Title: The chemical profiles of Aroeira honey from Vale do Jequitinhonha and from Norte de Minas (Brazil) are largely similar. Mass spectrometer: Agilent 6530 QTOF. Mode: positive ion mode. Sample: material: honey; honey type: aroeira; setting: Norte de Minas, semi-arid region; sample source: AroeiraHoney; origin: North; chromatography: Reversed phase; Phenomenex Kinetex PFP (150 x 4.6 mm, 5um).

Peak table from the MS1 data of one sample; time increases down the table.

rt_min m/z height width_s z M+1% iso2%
2.86 167.021 2.5e3 7 - - -
2.86 309.051 2.0e3 12 - - -
2.86 231.017 1.3e3 13 - - -
2.86 319.149 1.2e3 6 - - -
2.87 112.076 2.9e3 16 - - -
2.87 335.134 1.4e3 7 - - -
2.87 249.049 1.3e3 6 - - -
2.87 361.074 1.2e3 7 - - -
2.87 417.052 1.2e3 5 - - -
2.87 283.039 1.1e3 6 - - -
2.87 290.093 1.9e3 14 - - -
2.87 176.969 1.4e3 24 - - -
2.87 319.063 1.3e3 18 - - -
2.88 158.083 2.6e3 13 - - -
2.88 140.964 1.9e3 10 - - -
2.88 205.058 1.8e3 5 - - -
2.88 188.092 1.7e3 8 - - -
2.88 302.082 1.1e3 6 - - -
2.89 114.948 4.3e3 29 - - -
2.89 236.149 3.7e3 7 - - -
2.89 130.992 2.1e3 37 - - -
2.89 114.997 1.9e3 18 - - -
2.89 205.029 1.7e3 12 - - -
2.89 261.030 1.6e3 11 - - -
2.89 128.950 1.5e3 14 - - -
2.89 273.105 1.2e3 12 - - -
2.89 161.059 1.1e3 16 - - -
2.90 451.031 3.4e3 28 1 22 48
2.90 120.056 2.5e3 7 - - -
2.90 114.092 2.1e3 5 - - -
2.90 437.126 1.8e3 16 - - -
2.90 399.081 1.6e3 18 - - -
2.90 241.942 1.4e3 4 - - -
2.90 280.061 1.1e3 6 - - -
2.91 437.056 3.2e3 24 - - -
2.91 381.135 2.6e3 3 - - -
2.91 252.956 2.1e3 29 - - -
2.91 333.079 2.0e3 5 - - -
2.91 101.007 1.8e3 14 - - -
2.91 302.142 1.7e3 17 - - -
2.91 211.017 1.2e3 5 - - -
2.92 110.011 1.6e3 10 - - -
2.92 261.032 1.4e3 5 - - -
2.92 301.016 1.3e3 11 - - -
2.92 313.099 1.2e3 6 - - -
2.92 257.058 1.2e3 4 - - -
2.92 131.020 1.2e3 4 - - -
2.92 307.101 1.1e3 4 - - -
2.93 102.998 1.3e3 8 - - -
2.93 321.051 1.1e3 5 - - -
2.93 348.100 2.8e3 16 - - -
2.93 332.967 1.9e3 15 - - -
2.93 140.962 1.8e3 19 - - -
2.93 126.970 1.6e3 31 - - -
2.93 168.068 1.4e3 6 - - -
2.93 451.141 1.4e3 22 - - -
2.93 187.972 1.2e3 14 - - -
2.94 279.040 3.0e3 27 - - -
2.94 316.994 2.8e3 29 - - -
2.94 381.139 2.5e3 5 - - -
2.94 111.047 2.1e3 5 - - -
2.94 417.048 1.5e3 18 - - -
2.94 271.038 1.2e3 15 - - -
2.94 144.024 1.2e3 3 - - -
2.94 275.994 1.2e3 18 - - -
2.94 423.108 1.1e3 7 - - -
2.94 321.055 1.1e3 6 - - -
2.94 187.078 1.1e3 4 - - -
2.95 241.027 2.1e3 7 - - -
2.95 180.066 2.1e3 5 - - -
2.95 171.112 1.2e3 8 - - -
2.95 158.117 1.1e3 6 - - -
2.95 325.025 1.1e3 3 - - -
2.95 215.016 1.1e3 8 - - -
2.96 126.055 2.9e3 8 - - -
2.96 453.030 1.3e3 27 - - -
2.96 136.076 1.3e3 5 - - -
2.96 288.106 1.2e3 8 - - -
2.97 185.041 3.8e3 6 - - -
2.97 259.080 2.3e3 11 - - -
2.97 143.081 1.4e3 9 - - -
2.97 171.024 1.1e3 13 - - -
2.98 126.092 4.6e3 10 - - -
2.98 106.065 4.1e3 4 - - -
2.98 302.144 2.9e3 6 - - -
2.98 200.092 2.4e3 8 - - -
2.98 217.119 2.3e3 8 - - -
2.98 322.150 1.9e3 5 - - -
2.98 122.096 1.8e3 3 - - -
2.98 347.148 1.2e3 8 - - -
2.98 109.944 1.2e3 4 - - -
2.98 145.105 1.1e3 6 - - -
2.98 154.087 4.9e3 8 - - -
2.98 167.024 2.0e3 3 - - -
2.98 244.941 1.4e3 35 - - -
2.98 114.997 1.4e3 15 - - -
2.98 215.011 1.3e3 5 - - -
2.98 102.997 1.2e3 26 - - -
2.98 423.061 1.1e3 5 - - -
2.99 121.029 1.9e3 9 - - -
